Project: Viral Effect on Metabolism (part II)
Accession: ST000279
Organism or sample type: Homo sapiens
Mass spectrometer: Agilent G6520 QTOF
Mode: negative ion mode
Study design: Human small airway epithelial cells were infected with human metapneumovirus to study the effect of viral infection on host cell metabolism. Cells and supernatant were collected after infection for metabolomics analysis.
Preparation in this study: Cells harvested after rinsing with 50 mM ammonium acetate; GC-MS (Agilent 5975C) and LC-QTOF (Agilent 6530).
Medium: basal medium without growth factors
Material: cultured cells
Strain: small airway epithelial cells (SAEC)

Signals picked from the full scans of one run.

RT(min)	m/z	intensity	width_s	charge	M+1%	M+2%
12.16	446.245	1.2e3	6	-	-	-
12.16	275.048	1.1e3	39	-	-	-
12.18	289.080	1.3e3	13	-	-	-
12.18	380.977	1.3e3	49	-	-	-
12.18	531.285	1.2e3	56	-	-	-
12.18	60.018	1.0e3	73	-	-	-
12.21	529.286	1.3e3	72	-	-	-
12.21	514.295	1.3e3	19	-	-	-
12.21	232.910	1.1e3	6	-	-	-
12.21	382.817	1.1e3	44	-	-	-
12.21	490.277	1.0e3	11	-	-	-
12.23	94.981	2.8e3	94	-	-	-
12.23	318.919	1.3e3	22	-	-	-
12.23	334.891	1.0e3	24	-	-	-
12.24	180.952	1.7e3	63	-	-	-
12.24	358.798	1.3e3	39	-	-	-
12.24	191.066	1.3e3	17	-	-	-
12.24	432.263	1.2e3	29	-	-	-
12.24	220.063	1.2e3	8	-	-	-
12.24	248.870	1.0e3	17	-	-	-
12.26	209.067	1.8e3	6	-	-	-
12.26	352.858	1.2e3	33	-	-	-
12.26	394.972	1.1e3	23	-	-	-
12.28	494.298	1.4e3	53	-	-	-
12.28	158.998	1.3e3	27	-	-	-
12.28	350.866	1.1e3	29	-	-	-
12.28	386.814	1.0e3	26	-	-	-
12.29	399.145	1.2e3	13	-	-	-
12.29	225.082	1.2e3	35	-	-	-
12.31	232.915	1.4e3	20	-	-	-
12.31	254.881	1.4e3	19	-	-	-
12.31	114.980	1.2e3	61	-	-	-
12.33	278.928	2.3e3	42	-	-	-
12.33	476.330	1.5e3	11	-	-	-
12.33	248.044	1.0e3	9	-	-	-
12.34	278.848	1.1e3	29	-	-	-
12.34	145.060	1.1e3	24	-	-	-
12.36	192.069	1.6e3	64	-	-	-
12.36	262.072	1.2e3	26	-	-	-
12.36	505.266	1.2e3	14	-	-	-
12.38	165.036	1.9e3	16	-	-	-
12.38	192.902	1.7e3	56	-	-	-
12.38	273.019	1.7e3	36	-	-	-
12.38	253.071	1.3e3	38	-	-	-
12.38	637.342	1.2e3	16	-	-	-
12.39	278.926	2.0e3	16	-	-	-
12.39	488.281	2.0e3	39	-	-	-
12.39	492.287	1.0e3	18	-	-	-
12.41	308.099	2.5e3	12	-	-	-
12.41	235.181	1.7e3	57	-	-	-
12.41	230.912	1.6e3	41	-	-	-
12.41	198.967	1.2e3	19	-	-	-
12.41	347.212	1.2e3	33	-	-	-
12.43	635.356	1.7e3	39	-	-	-
12.43	502.252	1.2e3	29	-	-	-
12.43	236.990	1.1e3	28	-	-	-
12.43	318.916	1.1e3	14	-	-	-
12.43	474.264	1.1e3	10	-	-	-
12.44	468.276	1.2e3	35	-	-	-
12.46	151.027	2.6e3	20	-	-	-
12.46	515.292	2.1e3	124	-	-	-
12.46	503.275	1.7e3	31	1	52	64
12.46	174.953	1.5e3	16	-	-	-
12.46	444.241	1.4e3	22	-	-	-
12.46	222.891	1.1e3	9	-	-	-
12.46	665.339	1.0e3	28	-	-	-
12.48	360.930	1.2e3	10	-	-	-
12.48	211.068	1.1e3	11	-	-	-
12.49	217.003	1.8e3	35	-	-	-
12.49	225.075	1.0e3	12	-	-	-
12.51	511.322	3.2e3	58	-	-	-
12.51	261.057	1.3e3	67	-	-	-
12.51	605.997	1.1e3	178	-	-	-
12.53	210.914	2.1e3	52	-	-	-
12.53	274.052	2.0e3	35	-	-	-
12.53	463.284	1.8e3	27	-	-	-
12.53	529.284	1.3e3	11	-	-	-
12.54	531.285	1.4e3	28	-	-	-
12.54	501.262	1.2e3	11	-	-	-
12.56	470.255	2.0e3	124	-	-	-
12.56	661.368	1.1e3	89	-	-	-
12.56	491.280	1.1e3	20	-	-	-
12.56	286.103	9.8e2	22	-	-	-
12.58	201.026	3.5e3	46	-	-	-
12.58	273.027	2.2e3	13	-	-	-
12.58	663.350	1.7e3	47	-	-	-
12.58	271.083	1.5e3	61	-	-	-
12.58	365.228	1.4e3	12	-	-	-
12.59	461.282	2.8e3	92	-	-	-
12.59	136.937	2.1e3	87	-	-	-
12.59	503.278	1.9e3	35	-	-	-
12.59	291.101	1.4e3	35	-	-	-
12.59	173.025	1.1e3	20	-	-	-
12.59	194.982	1.0e3	20	-	-	-
12.63	114.926	2.1e3	62	-	-	-
12.63	502.247	1.2e3	8	-	-	-
12.63	636.355	1.0e3	37	-	-	-
12.64	188.903	2.1e3	38	-	-	-
12.64	517.284	1.9e3	74	-	-	-
12.64	472.254	1.5e3	109	-	-	-
12.64	475.298	1.5e3	85	-	-	-
12.64	211.072	1.2e3	37	-	-	-
12.64	448.264	1.2e3	31	-	-	-
12.64	388.132	1.1e3	56	-	-	-
12.64	116.996	9.8e2	7	-	-	-
12.66	505.278	1.1e3	11	-	-	-
12.66	665.331	1.1e3	33	1	52	-
12.66	196.927	1.0e3	30	-	-	-
12.68	380.977	1.1e3	24	-	-	-
12.69	326.851	3.0e3	30	-	-	-
12.69	342.824	2.4e3	79	-	-	-
12.69	591.335	1.6e3	120	-	-	-
12.71	1041.037	1.8e3	9	-	-	-
12.71	417.269	1.6e3	41	-	-	-
12.71	304.170	1.5e3	64	-	-	-
12.71	262.077	1.2e3	13	-	-	-
12.71	957.970	1.2e3	35	-	-	-
12.71	238.860	1.2e3	9	-	-	-
12.71	1034.992	1.0e3	31	-	-	-
12.71	206.914	1.0e3	33	-	-	-
12.73	448.269	1.4e3	12	-	-	-
12.73	462.281	1.0e3	11	-	-	-
12.74	276.854	2.8e3	28	-	-	-
12.74	447.271	2.3e3	106	-	-	-
12.74	476.329	1.7e3	12	-	-	-
12.74	358.799	1.7e3	29	-	-	-
12.76	260.879	3.2e3	31	-	-	-
12.76	364.235	1.3e3	46	-	-	-
12.78	637.341	1.4e3	39	-	-	-
12.78	347.211	1.3e3	24	-	-	-
12.79	60.994	1.8e3	28	-	-	-
12.79	334.142	1.1e3	25	-	-	-
12.81	209.068	1.8e3	8	-	-	-
12.81	292.828	1.1e3	9	-	-	-
12.84	291.102	1.8e3	35	-	-	-
12.84	271.011	1.5e3	25	-	-	-
12.84	180.993	1.4e3	24	-	-	-
12.84	238.864	1.3e3	22	-	-	-
12.86	233.045	3.1e3	39	-	-	-
12.86	202.054	2.5e3	132	-	-	-
12.88	489.280	3.3e3	91	-	-	-
12.88	391.247	1.6e3	87	-	-	-
12.88	365.236	1.4e3	18	-	-	-
12.88	418.249	1.3e3	64	-	-	-
12.88	140.941	1.2e3	30	-	-	-
12.88	530.305	1.0e3	36	-	-	-
12.89	607.383	2.4e3	137	-	-	-
12.89	449.289	2.3e3	49	-	-	-
12.89	263.038	2.0e3	27	-	-	-
12.89	325.018	1.4e3	40	-	-	-
12.91	432.265	1.8e3	30	-	-	-
12.91	215.034	1.0e3	28	-	-	-
12.93	414.252	1.4e3	133	-	-	-
12.93	583.347	1.3e3	38	-	-	-
12.93	248.046	1.1e3	20	-	-	-
12.94	253.020	3.0e3	49	1	20	-
12.94	435.285	2.5e3	82	1	26	-
12.94	463.281	1.9e3	15	-	-	-
12.94	513.293	1.7e3	96	-	-	-
12.94	599.378	1.6e3	94	-	-	-
12.94	278.852	1.3e3	28	-	-	-
12.94	444.248	1.1e3	17	-	-	-
12.94	287.049	1.1e3	18	-	-	-
12.94	195.036	1.0e3	18	-	-	-
12.96	285.044	2.7e3	88	-	-	-
12.96	261.127	1.3e3	128	-	-	-
12.98	473.280	2.2e3	57	-	-	-
12.98	514.298	1.8e3	52	-	-	-
12.98	448.268	1.4e3	19	-	-	-
12.98	462.275	1.1e3	15	-	-	-
12.98	637.350	1.1e3	10	-	-	-
12.98	194.940	1.1e3	23	-	-	-
12.98	502.251	1.0e3	28	-	-	-
12.98	255.024	1.0e3	32	-	-	-
12.99	222.887	1.9e3	11	-	-	-
12.99	220.067	1.3e3	10	-	-	-
12.99	156.942	9.9e2	4	-	-	-
13.01	474.268	1.2e3	19	-	-	-
13.01	130.993	1.2e3	30	-	-	-
13.01	174.959	1.1e3	10	-	-	-
13.01	471.264	1.0e3	22	-	-	-
13.01	61.989	1.0e3	61	-	-	-
13.03	459.309	3.3e3	92	-	-	-
13.04	390.253	3.0e3	81	-	-	-
13.04	472.255	1.1e3	12	-	-	-
13.06	209.979	1.7e3	9	-	-	-
13.06	417.269	1.6e3	11	-	-	-
13.06	391.244	1.4e3	11	-	-	-
13.06	72.970	1.2e3	28	-	-	-
13.06	225.953	1.0e3	7	-	-	-
13.06	419.253	1.0e3	5	-	-	-
13.08	291.924	1.3e3	7	-	-	-
13.08	194.004	1.3e3	7	-	-	-
13.09	275.950	1.6e3	7	-	-	-
13.09	450.309	1.1e3	26	-	-	-
13.09	180.990	1.1e3	10	-	-	-
13.13	115.003	1.8e3	11	-	-	-
13.13	487.099	1.2e3	7	-	-	-
13.13	114.019	1.2e3	6	-	-	-
13.14	305.940	3.1e3	20	-	-	-
13.14	289.965	3.0e3	19	-	-	-
13.14	273.990	1.4e3	19	-	-	-
13.14	323.046	1.4e3	6	-	-	-
13.14	361.003	1.3e3	7	-	-	-
13.14	88.040	1.3e3	9	-	-	-
13.14	321.915	1.2e3	9	-	-	-
13.14	253.071	1.0e3	6	-	-	-
13.16	339.023	2.8e3	6	-	-	-
13.16	241.963	1.2e3	5	-	-	-
13.18	239.968	3.3e3	18	-	-	-
13.18	204.004	1.3e3	16	-	-	-
13.18	430.980	1.2e3	18	-	-	-
13.19	597.982	1.5e3	13	-	-	-
13.19	225.990	1.0e3	9	-	-	-
13.21	406.966	3.3e3	13	-	-	-
13.21	582.007	1.8e3	12	-	-	-
13.21	147.158	1.1e3	12	-	-	-
13.23	544.052	3.5e3	11	1	23	-
13.23	522.068	3.1e3	11	1	22	-
13.23	554.018	1.7e3	11	-	-	-
13.23	228.045	1.6e3	12	-	-	-
13.23	250.030	1.0e3	7	-	-	-
13.24	885.065	2.8e3	10	-	-	-
13.24	576.003	2.8e3	11	1	21	-
13.24	1038.127	1.7e3	10	1	73	-
13.24	745.033	1.1e3	11	-	-	-
13.24	528.075	1.0e3	10	-	-	-
13.26	1054.100	1.8e3	10	1	59	37
13.28	687.104	1.8e3	10	-	-	-
13.28	266.004	1.5e3	16	-	-	-
13.28	747.039	1.4e3	13	-	-	-
13.28	809.152	1.2e3	9	-	-	-
13.28	1076.087	1.1e3	9	1	46	36
13.28	225.993	9.8e2	11	-	-	-
13.29	250.028	1.1e3	15	-	-	-
13.33	684.081	3.4e3	14	1	39	-
13.36	722.038	2.0e3	12	1	29	-
13.36	180.992	1.2e3	16	-	-	-
13.36	769.022	1.1e3	16	-	-	-
13.38	1062.020	1.0e3	241	-	-	-
13.38	345.933	1.0e3	8	-	-	-
13.38	724.068	9.9e2	14	-	-	-
13.39	182.044	1.2e3	9	-	-	-
13.41	435.290	1.8e3	8	-	-	-
13.41	198.017	1.5e3	10	-	-	-
13.41	271.013	9.8e2	5	-	-	-
13.43	489.281	2.5e3	9	-	-	-
13.44	304.168	1.6e3	13	-	-	-
13.44	446.247	1.1e3	6	-	-	-
13.44	176.982	1.0e3	8	-	-	-
13.46	448.264	1.2e3	9	-	-	-
13.48	260.879	1.8e3	14	-	-	-
13.48	132.027	1.0e3	14	-	-	-
13.49	583.346	1.3e3	22	-	-	-
13.49	222.893	1.0e3	10	-	-	-
13.49	531.293	9.9e2	17	-	-	-
13.51	514.299	2.1e3	75	-	-	-
13.51	417.270	1.5e3	18	-	-	-
13.51	474.263	1.2e3	14	-	-	-
13.53	249.023	3.6e3	26	-	-	-
13.53	637.344	1.3e3	46	-	-	-
13.53	196.994	1.2e3	16	-	-	-
13.54	463.279	2.0e3	49	-	-	-
13.54	529.286	1.1e3	11	-	-	-
13.56	275.105	1.2e3	31	-	-	-
13.58	461.283	2.8e3	76	-	-	-
13.58	635.360	1.4e3	78	-	-	-
13.58	477.322	1.1e3	23	-	-	-
13.59	345.088	1.2e3	69	-	-	-
13.59	444.247	1.1e3	48	-	-	-
13.59	351.097	1.0e3	21	-	-	-
13.61	503.277	1.7e3	55	-	-	-
13.61	515.293	1.5e3	21	-	-	-
13.61	472.253	1.4e3	19	-	-	-
13.63	462.279	1.1e3	15	-	-	-
13.63	337.231	9.9e2	8	-	-	-
13.66	78.959	3.3e3	15	-	-	-
13.66	167.035	1.9e3	14	-	-	-
13.66	470.254	1.7e3	78	-	-	-
13.66	123.993	1.3e3	14	-	-	-
13.66	592.329	1.1e3	21	-	-	-
13.68	95.962	1.7e3	14	-	-	-
13.68	278.046	1.2e3	14	-	-	-
13.68	260.008	1.1e3	21	-	-	-
13.68	624.406	9.8e2	14	-	-	-
13.69	663.352	1.6e3	80	-	-	-
13.69	152.013	1.5e3	10	-	-	-
13.69	638.952	1.4e3	11	-	-	-
13.69	592.324	1.2e3	6	-	-	-
13.69	406.246	1.0e3	54	-	-	-
13.71	291.101	1.8e3	76	-	-	-
13.71	530.965	1.3e3	13	-	-	-
13.71	490.281	1.1e3	20	-	-	-
13.71	501.262	1.0e3	26	-	-	-
13.73	488.283	1.7e3	58	-	-	-
13.73	174.955	1.3e3	21	-	-	-
13.73	375.178	1.1e3	47	-	-	-
13.73	446.256	1.1e3	6	-	-	-
13.73	180.953	1.0e3	47	-	-	-
13.74	480.968	2.4e3	12	-	-	-
13.74	699.492	1.8e3	14	1	54	-
13.74	130.995	1.2e3	27	-	-	-
13.76	188.938	2.8e3	77	-	-	-
13.76	643.431	2.3e3	10	1	36	-
13.76	588.954	2.2e3	11	-	-	-
13.76	180.991	1.5e3	120	-	-	-
13.76	755.456	1.1e3	79	-	-	-
13.78	607.383	2.8e3	81	1	48	-
13.78	617.413	2.7e3	9	-	-	-
13.78	538.957	2.5e3	12	-	-	-
13.78	619.431	1.6e3	12	-	-	-
13.78	450.309	1.5e3	20	1	39	-
13.78	505.268	9.8e2	4	-	-	-
13.79	417.266	1.4e3	10	-	-	-
13.79	418.248	1.3e3	17	-	-	-
13.79	591.395	1.2e3	8	-	-	-
13.79	474.268	1.0e3	28	-	-	-
13.81	60.994	2.1e3	76	-	-	-
13.83	502.252	1.1e3	71	-	-	-
13.83	194.940	1.1e3	11	-	-	-
13.84	430.972	2.4e3	12	-	-	-
13.84	192.070	1.4e3	72	-	-	-
13.84	258.921	1.3e3	44	-	-	-
13.84	281.248	1.1e3	87	-	-	-
13.84	365.109	1.1e3	60	-	-	-
13.84	337.234	1.1e3	32	-	-	-
13.84	592.329	9.8e2	7	-	-	-
13.86	472.249	1.5e3	16	-	-	-
13.86	448.268	1.5e3	76	-	-	-
13.86	255.025	1.3e3	27	-	-	-
13.86	418.254	1.2e3	17	-	-	-
13.86	253.218	1.1e3	9	-	-	-
13.88	463.284	2.2e3	12	-	-	-
13.88	274.052	1.6e3	57	-	-	-
13.88	462.272	1.0e3	8	-	-	-
13.89	391.247	1.9e3	74	-	-	-
13.89	61.989	1.5e3	51	-	-	-
13.89	663.346	1.2e3	8	-	-	-
13.91	380.974	1.6e3	15	-	-	-
13.91	517.284	1.4e3	76	-	-	-
13.91	230.990	1.4e3	7	-	-	-
13.93	263.038	2.1e3	41	-	-	-
13.93	244.906	1.2e3	45	-	-	-
13.94	248.048	1.3e3	32	-	-	-
13.94	477.322	1.0e3	51	-	-	-
13.96	335.062	1.3e3	13	-	-	-
13.98	297.106	2.9e3	11	-	-	-
13.98	271.015	1.1e3	8	-	-	-
13.98	319.090	9.9e2	14	-	-	-
13.99	313.079	2.9e3	13	-	-	-
13.99	488.961	1.8e3	17	-	-	-
13.99	347.211	1.5e3	71	-	-	-
14.01	380.977	1.5e3	35	-	-	-
14.01	257.115	1.4e3	10	-	-	-
14.01	501.269	1.0e3	11	-	-	-
14.03	489.278	3.0e3	74	-	-	-
14.03	414.253	1.6e3	82	-	-	-
14.03	330.980	1.4e3	41	-	-	-
14.04	418.254	1.4e3	11	-	-	-
14.04	342.825	1.4e3	46	-	-	-
14.06	220.065	1.8e3	76	1	26	-
14.09	260.881	1.7e3	56	-	-	-
14.09	194.938	1.1e3	6	-	-	-
14.11	432.265	2.0e3	66	-	-	-
14.11	222.888	1.5e3	28	-	-	-
14.11	255.024	1.2e3	13	-	-	-
14.11	263.102	1.1e3	53	-	-	-
14.11	156.987	1.1e3	18	-	-	-
14.13	591.336	1.7e3	77	-	-	-
14.13	205.053	1.6e3	75	-	-	-
14.13	460.307	1.5e3	46	-	-	-
14.13	334.143	1.3e3	76	-	-	-
14.14	132.996	1.5e3	99	-	-	-
14.16	174.059	2.2e3	76	-	-	-
14.16	209.069	1.8e3	75	-	-	-
14.16	276.854	1.7e3	53	-	-	-
14.18	236.861	3.6e3	51	-	-	-
14.18	72.970	1.4e3	65	-	-	-
14.18	474.279	1.2e3	7	-	-	-
14.18	462.284	1.2e3	20	-	-	-
14.18	404.233	1.2e3	10	-	-	-
14.19	130.995	1.4e3	16	-	-	-
14.19	583.347	1.2e3	31	-	-	-
14.21	365.230	1.8e3	41	-	-	-
14.21	280.983	1.5e3	24	-	-	-
14.21	230.992	1.4e3	43	-	-	-
14.21	375.182	1.2e3	17	-	-	-
14.21	339.034	1.1e3	60	-	-	-
14.21	271.081	9.9e2	7	-	-	-
14.21	286.050	9.9e2	16	-	-	-
14.23	202.054	2.6e3	75	-	-	-
14.23	289.115	1.9e3	14	-	-	-
14.23	174.958	1.5e3	18	-	-	-
14.24	609.352	2.0e3	78	1	41	27
14.24	446.257	1.2e3	41	-	-	-
14.26	459.310	3.5e3	77	-	-	-
14.26	475.299	1.7e3	61	-	-	-
14.26	326.851	1.2e3	70	-	-	-
14.28	271.019	1.5e3	25	-	-	-
14.28	418.256	1.4e3	8	-	-	-
